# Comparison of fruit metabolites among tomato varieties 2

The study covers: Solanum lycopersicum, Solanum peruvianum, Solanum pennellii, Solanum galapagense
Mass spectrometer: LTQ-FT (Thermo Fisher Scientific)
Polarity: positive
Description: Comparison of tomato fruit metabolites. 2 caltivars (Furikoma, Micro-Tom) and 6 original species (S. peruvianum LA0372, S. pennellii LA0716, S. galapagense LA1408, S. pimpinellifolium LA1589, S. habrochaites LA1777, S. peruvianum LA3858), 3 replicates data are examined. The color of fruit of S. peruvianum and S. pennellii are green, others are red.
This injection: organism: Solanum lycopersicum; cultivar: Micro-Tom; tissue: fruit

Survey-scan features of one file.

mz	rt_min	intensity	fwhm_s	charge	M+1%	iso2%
404.035	8.95	4.7e3	18	-	-	-
171.076	9.01	4.6e4	7	-	-	-
268.104	9.01	1.9e4	46	-	-	-
198.185	9.01	1.6e4	39	-	-	-
207.159	9.01	1.3e4	35	-	-	-
379.042	9.01	5.0e3	13	-	-	-
810.446	9.01	4.8e3	37	-	-	-
907.931	9.04	7.7e3	51	-	-	-
402.088	9.07	1.3e4	12	-	-	-
906.428	9.10	3.1e4	92	1	49	-
378.038	9.13	2.5e4	64	-	-	-
308.001	9.13	1.3e4	94	-	-	-
382.029	9.13	9.6e3	29	-	-	-
210.061	9.15	3.1e4	41	-	-	-
198.185	9.15	1.5e4	11	-	-	-
339.103	9.15	1.2e4	34	-	-	-
259.089	9.15	7.7e3	12	-	-	-
906.407	9.15	6.5e3	27	-	-	-
568.023	9.18	8.7e3	29	-	-	-
224.186	9.18	7.5e3	32	-	-	-
311.995	9.18	4.6e3	11	-	-	-
230.990	9.21	3.7e4	14	-	-	-
195.088	9.21	1.5e4	30	-	-	-
378.024	9.21	5.1e3	14	-	-	-
309.997	9.24	1.5e4	55	-	-	-
172.170	9.24	4.4e3	12	-	-	-
322.077	9.27	6.9e4	16	1	14	-
610.294	9.27	1.2e4	123	-	-	-
538.061	9.27	6.9e3	12	-	-	-
207.159	9.33	1.3e4	50	-	-	-
1495.796	9.33	9.6e3	18	-	-	-
238.092	9.33	6.2e3	21	-	-	-
286.103	9.33	5.9e3	7	-	-	-
168.065	9.36	4.2e3	23	-	-	-
376.047	9.39	6.4e3	25	-	-	-
310.113	9.39	5.9e3	32	-	-	-
376.043	9.42	2.0e4	9	-	-	-
284.099	9.42	1.9e4	48	-	-	-
609.298	9.42	1.1e4	144	-	-	-
230.990	9.45	2.6e4	7	-	-	-
409.019	9.45	1.4e4	30	-	-	-
1101.729	9.45	4.8e3	15	-	-	-
322.035	9.45	3.9e3	7	-	-	-
163.060	9.48	8.2e3	17	-	-	-
810.397	9.51	3.6e4	115	-	-	-
171.076	9.55	5.5e4	29	-	-	-
1102.664	9.55	6.2e3	51	-	-	-
230.990	9.58	2.1e4	15	-	-	-
382.029	9.58	1.2e4	32	-	-	-
235.183	9.61	1.7e4	10	-	-	-
609.309	9.61	4.2e3	16	-	-	-
1118.721	9.64	1.1e4	84	1	75	-
391.284	9.64	1.0e4	68	-	-	-
811.436	9.64	6.0e3	27	-	-	-
610.273	9.67	2.7e4	151	-	-	-
811.918	9.67	2.6e4	99	-	-	-
551.351	9.67	9.7e3	15	-	-	-
378.046	9.67	6.0e3	48	-	-	-
266.232	9.71	1.8e4	14	-	-	-
198.185	9.71	1.6e4	19	-	-	-
308.000	9.71	9.9e3	18	-	-	-
172.170	9.71	5.4e3	21	-	-	-
609.271	9.77	6.8e4	35	-	-	-
551.853	9.77	8.9e3	47	-	-	-
279.159	9.77	5.8e3	23	-	-	-
230.990	9.80	1.4e4	11	-	-	-
204.087	9.80	8.8e3	17	-	-	-
249.206	9.84	3.9e4	28	-	-	-
252.217	9.84	1.2e4	92	-	-	-
281.008	9.84	7.4e3	41	-	-	-
811.380	9.84	5.1e3	15	-	-	-
287.162	9.84	4.4e3	18	-	-	-
818.411	9.87	1.6e4	52	-	-	-
810.432	9.87	1.2e4	116	-	-	-
244.092	9.90	3.3e4	7	-	-	-
540.946	9.90	1.9e4	45	-	-	-
469.353	9.90	1.1e4	38	-	-	-
287.222	9.90	7.4e3	33	-	-	-
610.302	9.90	3.8e3	30	-	-	-
818.912	10.02	1.9e4	41	-	-	-
810.373	10.02	1.6e4	64	2	110	-
163.060	10.02	1.5e4	40	-	-	-
609.242	10.02	1.2e4	8	-	-	-
540.097	10.04	6.4e4	6	-	-	-
234.059	10.04	3.5e4	17	-	-	-
380.042	10.04	5.8e3	67	-	-	-
193.034	10.07	5.7e4	8	-	-	-
377.043	10.07	4.5e4	10	-	-	-
409.019	10.07	3.7e4	6	-	-	-
906.929	10.07	2.5e4	10	-	-	-
308.021	10.07	1.2e4	16	-	-	-
500.044	10.07	8.9e3	16	-	-	-
230.990	10.10	6.1e4	7	-	-	-
249.206	10.10	3.6e4	17	-	-	-
404.035	10.10	2.7e4	17	-	-	-
322.073	10.10	1.3e4	13	-	-	-
700.061	10.10	7.6e3	9	-	-	-
692.075	10.13	1.6e4	11	-	-	-
1153.168	10.16	6.0e4	9	2	80	-
253.092	10.16	1.4e4	15	-	-	-
322.079	10.16	1.2e4	11	-	-	-
500.549	10.16	1.0e4	13	-	-	-
786.142	10.16	1.0e4	15	-	-	-
769.114	10.19	6.9e4	13	1	17	-
1249.181	10.19	4.3e4	9	2	89	-
577.088	10.19	3.8e4	13	-	-	-
1345.194	10.19	1.6e4	7	-	-	-
1345.698	10.19	1.1e4	7	-	-	-
321.093	10.19	1.1e4	11	-	-	-
1101.662	10.19	8.4e3	24	-	-	-
604.047	10.19	8.2e3	11	-	-	-
377.043	10.22	3.3e4	11	-	-	-
374.108	10.22	2.9e4	13	-	-	-
596.061	10.22	2.8e4	15	2	44	-
323.080	10.22	1.9e4	17	-	-	-
391.284	10.22	1.1e4	46	-	-	-
423.017	10.25	4.4e4	17	-	-	-
500.048	10.25	3.3e4	13	-	-	-
631.007	10.25	1.8e4	19	-	-	-
309.997	10.25	9.6e3	15	-	-	-
611.273	10.25	4.6e3	15	-	-	-
230.990	10.28	5.1e4	15	-	-	-
409.019	10.28	4.7e4	15	-	-	-
438.980	10.28	2.5e4	17	-	-	-
601.046	10.28	1.9e4	19	-	-	-
619.057	10.28	1.1e4	20	-	-	-
599.058	10.28	1.1e4	19	-	-	-
322.083	10.28	4.6e3	15	-	-	-
223.107	10.31	3.1e4	10	-	-	-
906.428	10.31	2.5e4	17	2	109	-
1002.441	10.31	1.1e4	19	-	-	-
325.113	10.31	5.1e3	26	-	-	-
376.042	10.35	2.5e4	27	-	-	-
308.001	10.35	1.2e4	51	-	-	-
379.038	10.38	5.2e4	105	-	-	-
284.099	10.38	4.1e4	19	-	-	-
195.088	10.38	1.4e4	78	-	-	-
204.087	10.41	8.6e3	42	-	-	-
379.042	10.41	4.7e3	12	-	-	-
279.159	10.44	4.3e3	17	-	-	-
378.045	10.47	5.9e3	14	-	-	-
380.042	10.47	5.2e3	17	-	-	-
811.917	10.51	3.0e4	91	-	-	-
198.185	10.51	1.4e4	69	-	-	-
142.097	10.51	7.1e3	33	-	-	-
1102.664	10.51	7.0e3	23	-	-	-
284.099	10.54	4.3e4	74	-	-	-
540.946	10.54	2.2e4	20	-	-	-
183.084	10.54	9.1e3	15	-	-	-
193.034	10.54	6.5e3	11	-	-	-
207.159	10.57	1.2e4	39	-	-	-
541.281	10.57	8.0e3	26	-	-	-
224.186	10.57	7.4e3	41	-	-	-
376.027	10.57	6.6e3	18	-	-	-
610.201	10.57	5.3e3	13	-	-	-
294.264	10.59	2.1e4	93	-	-	-
249.208	10.59	4.6e3	14	-	-	-
332.134	10.62	1.6e4	12	-	-	-
810.932	10.62	9.1e3	61	-	-	-
811.377	10.62	4.5e3	18	-	-	-
810.446	10.62	4.4e3	30	-	-	-
171.076	10.68	6.2e4	7	-	-	-
236.184	10.68	3.2e4	23	-	-	-
266.232	10.68	1.9e4	55	-	-	-
311.127	10.74	6.2e3	16	-	-	-
810.398	10.80	3.7e4	40	-	-	-
440.166	10.80	1.5e4	12	-	-	-
235.178	10.80	1.5e4	21	-	-	-
348.070	10.80	1.1e4	12	-	-	-
259.087	10.83	8.3e3	11	-	-	-
813.217	10.86	3.4e4	12	1	32	-
738.321	10.89	1.6e4	13	-	-	-
171.077	10.89	1.6e4	18	-	-	-
309.997	10.89	1.4e4	89	-	-	-
812.417	10.89	1.1e4	40	-	-	-
378.042	10.89	1.0e4	23	-	-	-
311.119	10.89	4.5e3	14	-	-	-
1101.660	10.92	1.1e4	13	-	-	-
357.129	10.92	1.1e4	22	-	-	-
376.027	10.92	7.9e3	18	-	-	-
310.113	10.92	6.6e3	14	-	-	-
173.128	10.95	2.3e4	13	-	-	-
223.109	10.98	8.4e3	24	-	-	-
818.912	11.01	1.4e4	62	2	55	-
261.144	11.01	1.3e4	13	-	-	-
1139.647	11.01	8.8e3	31	-	-	-
204.086	11.04	5.6e3	9	-	-	-
810.844	11.10	4.3e3	15	-	-	-
378.025	11.13	7.8e3	36	-	-	-
223.112	11.13	3.7e3	9	-	-	-
818.410	11.16	2.1e4	78	-	-	-
404.155	11.16	1.1e4	13	-	-	-
376.028	11.16	9.8e3	24	-	-	-
380.041	11.16	5.1e3	9	-	-	-
249.206	11.19	3.2e4	38	-	-	-
307.083	11.23	6.1e4	15	2	19	-
613.158	11.23	1.4e4	15	-	-	-
132.102	11.23	1.4e4	29	-	-	-
541.280	11.29	9.6e3	24	-	-	-
811.375	11.29	6.0e3	33	-	-	-
380.300	11.32	2.3e4	33	-	-	-
324.207	11.32	1.2e4	22	-	-	-
469.353	11.35	1.8e4	45	-	-	-
551.350	11.35	1.1e4	16	-	-	-
1119.722	11.35	8.5e3	33	-	-	-
324.129	11.38	1.1e4	24	-	-	-
753.064	11.41	7.8e3	16	-	-	-
469.346	11.41	4.6e3	23	-	-	-
610.301	11.44	4.1e3	26	-	-	-
1146.744	11.44	3.5e3	9	-	-	-
173.128	11.47	6.5e4	16	-	-	-
1102.664	11.47	5.9e3	14	-	-	-
540.611	11.50	2.1e4	51	-	-	-
1118.719	11.50	1.4e4	49	-	-	-
236.184	11.53	2.9e4	34	-	-	-
308.000	11.53	1.0e4	45	-	-	-
834.904	11.53	6.2e3	11	-	-	-
171.076	11.56	2.1e4	23	-	-	-
382.029	11.56	1.1e4	45	-	-	-
269.811	11.56	9.5e3	12	-	-	-
359.748	11.56	9.1e3	12	-	-	-
819.413	11.56	8.4e3	14	-	-	-
182.082	11.59	4.1e4	12	-	-	-
391.284	11.59	1.2e4	67	-	-	-
609.308	11.59	4.3e3	20	-	-	-
188.055	11.62	4.2e4	14	-	-	-
223.108	11.62	3.1e4	18	-	-	-
369.129	11.62	2.2e4	12	-	-	-
607.264	11.62	9.2e3	16	-	-	-
266.232	11.65	1.7e4	23	-	-	-
381.035	11.65	1.5e4	39	-	-	-
195.088	11.65	1.5e4	67	-	-	-
380.036	11.65	7.5e3	27	-	-	-
810.445	11.65	4.5e3	11	-	-	-
207.159	11.68	1.2e4	38	-	-	-
182.081	11.71	3.7e4	11	-	-	-
245.075	11.71	1.8e4	14	-	-	-
143.117	11.71	7.9e3	13	-	-	-
379.033	11.71	5.5e3	11	-	-	-
432.124	11.74	3.6e4	7	-	-	-
245.079	11.74	2.2e4	6	-	-	-
235.179	11.74	1.3e4	25	-	-	-
132.102	11.80	3.5e4	9	-	-	-
610.302	11.80	8.0e3	13	-	-	-
380.300	11.86	6.7e4	14	1	29	-
425.212	11.86	2.5e4	9	-	-	-
338.253	11.89	3.0e4	16	-	-	-
610.209	11.89	1.3e4	30	-	-	-
810.373	11.92	1.9e4	18	2	66	-
1103.698	11.92	1.9e4	20	-	-	-
182.080	11.95	7.9e4	12	-	-	-
465.172	12.03	3.2e4	7	-	-	-
394.313	12.03	2.1e4	12	-	-	-
378.025	12.03	1.5e4	17	-	-	-
378.029	12.03	1.1e4	17	-	-	-
235.177	12.03	1.1e4	28	-	-	-
413.155	12.06	1.8e4	7	-	-	-
188.055	12.09	5.3e4	7	-	-	-
377.041	12.09	3.7e4	17	-	-	-
319.150	12.12	7.1e4	8	-	-	-
339.154	12.18	6.9e4	7	-	-	-
469.352	12.18	1.8e4	27	-	-	-
132.102	12.20	7.7e4	12	-	-	-
380.300	12.20	5.6e4	14	-	-	-
338.253	12.20	2.5e4	12	-	-	-
818.409	12.20	2.3e4	19	-	-	-
376.031	12.20	1.8e4	34	-	-	-
174.131	12.26	5.2e4	12	-	-	-
540.610	12.35	2.4e4	7	-	-	-
236.184	12.38	2.7e4	14	-	-	-
541.279	12.40	1.2e4	12	-	-	-
381.035	12.43	1.4e4	12	-	-	-
173.129	12.49	3.1e4	5	-	-	-
324.207	12.49	1.3e4	48	-	-	-
198.185	12.52	1.4e4	18	-	-	-
143.118	12.52	1.1e4	14	-	-	-
377.041	12.55	4.5e4	18	-	-	-
540.946	12.55	2.2e4	27	-	-	-
266.232	12.55	1.8e4	14	-	-	-
253.128	12.58	5.3e4	6	-	-	-
249.206	12.61	3.4e4	28	-	-	-
239.212	12.61	8.6e3	20	-	-	-
379.038	12.64	4.9e4	70	-	-	-
383.145	12.64	2.3e4	9	-	-	-
173.129	12.67	1.9e4	11	-	-	-
551.853	12.67	7.4e3	33	-	-	-
1101.661	12.70	8.5e3	104	-	-	-
266.232	12.73	2.1e4	11	-	-	-
609.298	12.73	1.2e4	108	-	-	-
198.185	12.73	1.0e4	9	-	-	-
294.118	12.76	5.5e4	11	1	16	-
380.040	12.76	4.8e3	52	-	-	-
810.900	12.79	2.7e4	18	2	61	-
287.222	12.79	7.2e3	29	-	-	-
810.432	12.82	1.5e4	108	-	-	-
268.061	12.82	9.5e3	32	-	-	-
540.938	12.82	7.6e3	25	-	-	-
610.294	12.88	1.1e4	123	-	-	-
297.118	12.88	1.0e4	14	-	-	-
538.119	12.91	1.6e4	7	-	-	-
469.346	12.91	5.4e3	23	-	-	-
315.048	12.94	4.1e4	9	-	-	-
408.186	12.94	2.7e4	9	-	-	-
591.133	12.94	2.5e4	9	-	-	-
409.133	12.94	1.8e4	10	-	-	-
224.186	12.94	1.1e4	27	-	-	-
885.366	12.97	4.7e4	9	1	57	-
322.150	12.97	4.7e4	9	-	-	-
570.203	12.97	3.5e4	7	-	-	-
575.159	12.97	2.6e4	10	-	-	-
391.284	12.97	1.3e4	52	-	-	-
299.074	12.97	1.3e4	9	-	-	-
1102.666	12.97	8.1e3	30	-	-	-
250.209	12.97	6.7e3	25	-	-	-
1139.651	13.00	1.0e4	55	-	-	-
1123.678	13.00	7.6e3	46	-	-	-
195.088	13.03	1.4e4	23	-	-	-
470.357	13.03	7.7e3	48	-	-	-
810.397	13.06	3.5e4	91	-	-	-
298.150	13.06	1.9e4	9	-	-	-
426.161	13.06	1.9e4	16	-	-	-
235.183	13.06	1.8e4	11	-	-	-
1118.722	13.06	1.5e4	99	-	-	-
207.159	13.06	1.3e4	99	-	-	-
810.879	13.06	9.3e3	29	2	66	-
625.275	13.06	6.0e3	34	-	-	-
811.435	13.06	5.4e3	9	-	-	-
812.419	13.09	1.1e4	50	-	-	-
310.059	13.09	9.8e3	30	-	-	-
439.144	13.12	3.7e4	7	-	-	-
285.083	13.12	2.8e4	7	-	-	-
453.187	13.15	1.2e4	11	-	-	-
810.934	13.15	1.1e4	91	-	-	-
218.129	13.18	3.1e4	5	-	-	-
469.354	13.18	2.3e4	53	-	-	-
143.118	13.18	9.1e3	20	-	-	-
379.038	13.21	5.0e4	30	-	-	-
236.184	13.21	3.6e4	9	-	-	-
184.060	13.21	7.3e3	7	-	-	-
641.271	13.21	4.2e3	20	-	-	-
426.161	13.27	3.8e4	5	-	-	-
585.219	13.27	1.7e4	7	-	-	-
391.284	13.27	9.9e3	27	-	-	-
810.446	13.27	6.3e3	25	-	-	-
177.102	13.29	4.7e4	14	-	-	-
540.612	13.29	3.7e4	103	-	-	-
298.115	13.29	2.5e4	7	-	-	-
379.038	13.33	4.6e4	13	-	-	-
218.129	13.33	3.4e4	12	-	-	-
1140.655	13.33	8.9e3	46	-	-	-
199.029	13.33	5.4e3	14	-	-	-
236.177	13.33	3.8e3	27	-	-	-
469.353	13.36	2.0e4	49	-	-	-
198.185	13.36	1.4e4	39	-	-	-
252.217	13.36	1.1e4	70	-	-	-
235.182	13.38	2.0e4	7	-	-	-
173.128	13.38	9.4e3	23	-	-	-
570.325	13.38	5.2e3	11	-	-	-
609.270	13.45	7.1e4	88	-	-	-
376.042	13.45	2.6e4	59	-	-	-
540.604	13.45	9.2e3	20	-	-	-
267.144	13.45	7.8e3	18	-	-	-
217.040	13.45	4.9e3	20	-	-	-
239.212	13.48	9.6e3	29	-	-	-
195.088	13.51	7.6e3	9	-	-	-
383.144	13.54	4.2e4	5	-	-	-
381.035	13.54	1.6e4	56	-	-	-
800.237	13.57	9.1e3	11	-	-	-
913.436	13.57	7.5e3	9	-	-	-
810.375	13.60	1.1e4	51	-	-	-
493.155	13.63	2.5e4	7	-	-	-
325.149	13.63	2.2e4	7	-	-	-
541.281	13.63	1.7e4	7	-	-	-
207.050	13.63	1.5e4	13	-	-	-
224.076	13.63	1.3e4	5	-	-	-
378.046	13.63	6.2e3	18	-	-	-
249.206	13.66	3.3e4	76	-	-	-
266.233	13.66	2.5e4	61	-	-	-
810.447	13.66	5.5e3	31	-	-	-
610.302	13.66	4.7e3	16	-	-	-
810.901	13.69	2.8e4	9	-	-	-
195.088	13.69	1.2e4	31	-	-	-
325.149	13.72	4.7e4	7	-	-	-
380.149	13.72	3.6e4	11	-	-	-
1119.724	13.72	1.2e4	14	-	-	-
540.603	13.72	7.2e3	9	-	-	-
1102.663	13.72	6.0e3	26	-	-	-
610.273	13.75	2.9e4	103	-	-	-
294.264	13.75	2.2e4	108	-	-	-
517.155	13.75	2.0e4	14	-	-	-
305.087	13.75	1.0e4	17	-	-	-
811.436	13.75	8.9e3	35	-	-	-
609.240	13.75	3.9e3	9	-	-	-
379.038	13.78	5.0e4	67	-	-	-
540.946	13.78	2.7e4	87	-	-	-
142.097	13.78	2.2e4	22	-	-	-
224.186	13.78	1.0e4	56	-	-	-
416.213	13.78	8.1e3	9	-	-	-
409.111	13.81	2.5e4	7	-	-	-
206.085	13.81	2.1e4	9	-	-	-
